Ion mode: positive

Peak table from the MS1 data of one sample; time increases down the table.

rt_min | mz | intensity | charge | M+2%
16.87 | 619.582 | 1.9e1 | - | -
16.87 | 570.587 | 1.6e1 | - | -
16.87 | 597.601 | 1.5e1 | - | -
16.88 | 554.562 | 3.3e1 | - | -
16.88 | 628.569 | 3.0e1 | - | -
16.88 | 581.570 | 2.7e1 | - | -
16.88 | 438.384 | 2.0e1 | - | -
16.88 | 635.452 | 1.8e1 | - | -
16.88 | 572.506 | 1.8e1 | - | -
16.88 | 764.527 | 1.6e1 | - | -
16.88 | 468.446 | 1.5e1 | - | -
16.89 | 663.459 | 3.5e1 | - | -
16.89 | 610.621 | 3.0e1 | - | -
16.89 | 650.659 | 2.9e1 | - | -
16.89 | 512.517 | 1.9e1 | - | -
16.90 | 604.577 | 3.9e1 | - | -
16.90 | 141.963 | 3.5e1 | - | -
16.90 | 630.586 | 3.5e1 | - | -
16.90 | 549.508 | 2.0e1 | - | -
16.91 | 648.627 | 3.7e1 | - | -
16.91 | 632.605 | 3.4e1 | - | -
16.91 | 487.364 | 2.5e1 | - | -
16.91 | 182.981 | 1.6e1 | - | -
16.92 | 608.609 | 4.7e1 | - | -
16.93 | 313.235 | 3.7e1 | - | -
16.93 | 492.443 | 1.7e1 | - | -
16.93 | 491.415 | 1.2e1 | - | -
16.94 | 385.296 | 3.1e1 | - | -
16.94 | 102.129 | 3.1e1 | - | -
16.94 | 638.665 | 3.0e1 | - | -
16.94 | 520.484 | 2.6e1 | - | -
16.94 | 686.454 | 1.9e1 | - | -
16.94 | 577.379 | 1.5e1 | - | -
16.95 | 564.199 | 5.9e1 | 1 | -
16.95 | 540.155 | 5.9e1 | - | -
16.95 | 519.138 | 5.3e1 | - | -
16.95 | 558.093 | 5.0e1 | - | -
16.95 | 182.190 | 4.5e1 | - | -
16.95 | 562.529 | 3.2e1 | - | -
16.95 | 524.512 | 2.8e1 | - | -
16.95 | 537.508 | 2.6e1 | - | -
16.95 | 540.443 | 2.5e1 | - | -
16.95 | 570.578 | 1.4e1 | - | -
16.96 | 564.193 | 5.9e1 | 1 | -
16.96 | 520.138 | 3.1e1 | - | -
16.96 | 579.551 | 2.3e1 | - | -
16.96 | 129.985 | 2.1e1 | - | -
16.96 | 510.497 | 2.5e1 | - | -
16.96 | 553.546 | 2.4e1 | - | -
16.97 | 536.506 | 3.9e1 | - | -
16.97 | 632.594 | 3.2e1 | - | -
16.97 | 341.268 | 2.3e1 | - | -
16.97 | 586.518 | 1.8e1 | - | -
16.97 | 575.426 | 1.8e1 | - | -
16.97 | 665.674 | 1.6e1 | - | -
16.97 | 555.565 | 1.4e1 | - | -
16.97 | 631.594 | 1.3e1 | - | -
16.98 | 610.618 | 2.7e1 | - | -
16.98 | 371.285 | 2.6e1 | - | -
16.98 | 672.644 | 2.1e1 | - | -
16.98 | 518.470 | 1.6e1 | - | -
16.98 | 688.678 | 1.4e1 | - | -
16.99 | 590.548 | 3.8e1 | - | -
16.99 | 582.595 | 3.7e1 | - | -
16.99 | 664.683 | 1.5e1 | - | -
16.99 | 410.350 | 1.2e1 | - | -
17.00 | 634.613 | 3.7e1 | - | -
17.00 | 552.549 | 3.6e1 | - | -
17.00 | 663.464 | 3.4e1 | - | -
17.00 | 112.087 | 2.3e1 | - | -
17.00 | 496.485 | 2.0e1 | - | -
17.00 | 331.208 | 1.2e1 | - | -
17.01 | 141.961 | 3.2e1 | - | -
17.01 | 624.640 | 2.7e1 | - | -
17.01 | 574.524 | 2.3e1 | - | -
17.01 | 489.343 | 2.1e1 | - | -
17.01 | 607.451 | 1.5e1 | - | -
17.01 | 111.023 | 1.4e1 | - | -
17.01 | 618.582 | 4.3e1 | - | -
17.01 | 579.564 | 2.6e1 | - | -
17.01 | 635.623 | 2.5e1 | - | -
17.02 | 952.592 | 6.0e1 | - | -
17.02 | 146.983 | 4.8e1 | - | -
17.02 | 526.413 | 1.8e1 | - | -
17.04 | 339.144 | 7.2e1 | - | -
17.04 | 340.026 | 4.8e1 | - | -
17.04 | 686.447 | 4.1e1 | - | -
17.04 | 175.150 | 3.7e1 | - | -
17.04 | 632.606 | 3.6e1 | - | -
17.04 | 677.487 | 3.0e1 | - | -
17.04 | 645.595 | 1.4e1 | - | -
17.05 | 975.541 | 6.3e1 | - | -
17.05 | 649.662 | 5.7e1 | - | -
17.05 | 339.650 | 5.7e1 | - | -
17.05 | 254.249 | 5.4e1 | - | -
17.05 | 212.202 | 4.8e1 | - | -
17.05 | 226.180 | 4.7e1 | - | -
17.05 | 211.169 | 3.8e1 | - | -
17.05 | 198.186 | 3.8e1 | - | -
17.05 | 699.651 | 3.8e1 | - | -
17.05 | 384.352 | 3.4e1 | - | -
17.06 | 374.307 | 7.1e1 | - | -
17.06 | 613.478 | 7.0e1 | - | -
17.06 | 240.234 | 5.3e1 | - | -
17.06 | 1274.917 | 5.1e1 | - | -
17.06 | 438.271 | 4.4e1 | - | -
17.07 | 614.480 | 4.6e1 | - | -
17.07 | 251.184 | 3.6e1 | - | -
17.07 | 705.518 | 1.9e1 | - | -
17.07 | 341.285 | 1.7e1 | - | -
17.07 | 976.542 | 3.7e1 | 1 | -
17.07 | 969.630 | 1.8e1 | - | -
17.08 | 391.292 | 3.6e1 | - | -
17.08 | 888.528 | 2.3e1 | - | -
17.08 | 665.436 | 1.6e1 | - | -
17.08 | 1028.571 | 1.6e1 | - | -
17.09 | 182.192 | 5.6e1 | - | -
17.09 | 487.366 | 3.2e1 | - | -
17.09 | 660.639 | 3.1e1 | - | -
17.09 | 1066.567 | 2.2e1 | - | -
17.09 | 615.479 | 2.2e1 | - | -
17.09 | 1127.481 | 1.8e1 | - | -
17.10 | 933.517 | 6.9e1 | 1 | -
17.10 | 606.592 | 5.9e1 | - | -
17.10 | 538.532 | 4.2e1 | - | -
17.10 | 441.307 | 3.1e1 | - | -
17.10 | 522.498 | 2.7e1 | - | -
17.10 | 537.510 | 1.7e1 | - | -
17.11 | 536.516 | 3.8e1 | - | -
17.11 | 644.603 | 3.8e1 | - | -
17.11 | 630.602 | 3.7e1 | - | -
17.11 | 540.551 | 3.6e1 | - | -
17.11 | 560.510 | 2.8e1 | - | -
17.11 | 526.436 | 2.1e1 | - | -
17.12 | 357.262 | 4.4e1 | - | -
17.12 | 445.319 | 4.1e1 | - | -
17.12 | 576.539 | 3.9e1 | - | -
17.12 | 602.567 | 3.1e1 | - | -
17.12 | 531.402 | 2.5e1 | - | -
17.12 | 393.299 | 2.5e1 | - | -
17.12 | 414.291 | 1.8e1 | - | -
17.12 | 651.664 | 1.8e1 | - | -
17.12 | 557.455 | 1.3e1 | - | -
17.12 | 596.616 | 4.5e1 | - | -
17.12 | 574.519 | 3.0e1 | - | -
17.12 | 569.578 | 2.5e1 | - | -
17.12 | 525.516 | 1.7e1 | - | -
17.12 | 488.369 | 1.2e1 | - | -
17.13 | 578.562 | 5.4e1 | - | -
17.13 | 590.566 | 4.4e1 | - | -
17.13 | 565.561 | 2.7e1 | - | -
17.13 | 141.959 | 2.2e1 | - | -
17.13 | 640.549 | 1.9e1 | - | -
17.13 | 498.398 | 1.3e1 | - | -
17.14 | 604.577 | 5.3e1 | - | -
17.14 | 385.294 | 4.1e1 | - | -
17.14 | 273.175 | 2.5e1 | - | -
17.15 | 620.613 | 6.1e1 | - | -
17.15 | 580.577 | 5.8e1 | - | -
17.15 | 399.313 | 3.4e1 | - | -
17.15 | 650.664 | 3.3e1 | - | -
17.15 | 124.085 | 1.3e1 | - | -
17.16 | 357.269 | 4.3e1 | - | -
17.16 | 358.260 | 1.4e1 | - | -
17.17 | 538.536 | 4.7e1 | - | -
17.17 | 554.570 | 3.8e1 | - | -
17.17 | 313.234 | 3.1e1 | - | -
17.17 | 473.348 | 2.6e1 | - | -
17.17 | 600.544 | 2.4e1 | - | -
17.17 | 561.519 | 1.6e1 | - | -
17.17 | 795.531 | 1.4e1 | - | -
17.17 | 441.308 | 6.1e1 | - | -
17.17 | 608.608 | 5.8e1 | 1 | -
17.17 | 636.643 | 4.6e1 | - | -
17.17 | 536.522 | 3.4e1 | - | -
17.17 | 129.990 | 2.6e1 | - | -
17.17 | 393.303 | 2.3e1 | - | -
17.17 | 366.319 | 1.9e1 | - | -
17.17 | 111.019 | 1.9e1 | - | -
17.17 | 577.379 | 1.7e1 | - | -
17.18 | 399.305 | 4.3e1 | - | -
17.18 | 616.579 | 3.6e1 | 1 | -
17.18 | 217.107 | 3.4e1 | - | -
17.18 | 551.536 | 2.8e1 | - | -
17.18 | 623.633 | 2.5e1 | - | -
17.18 | 656.604 | 2.4e1 | - | -
17.18 | 631.609 | 1.5e1 | - | -
17.19 | 564.543 | 4.9e1 | 1 | -
17.19 | 662.647 | 3.2e1 | - | -
17.19 | 273.165 | 2.6e1 | - | -
17.19 | 561.490 | 2.4e1 | - | -
17.19 | 459.335 | 2.1e1 | - | -
17.19 | 790.558 | 1.9e1 | - | -
17.20 | 592.581 | 5.7e1 | - | -
17.20 | 552.540 | 5.2e1 | - | -
17.20 | 622.620 | 5.0e1 | - | -
17.20 | 648.639 | 3.8e1 | - | -
17.20 | 624.646 | 3.7e1 | - | -
17.20 | 658.616 | 3.0e1 | - | -
17.20 | 579.565 | 2.9e1 | - | -
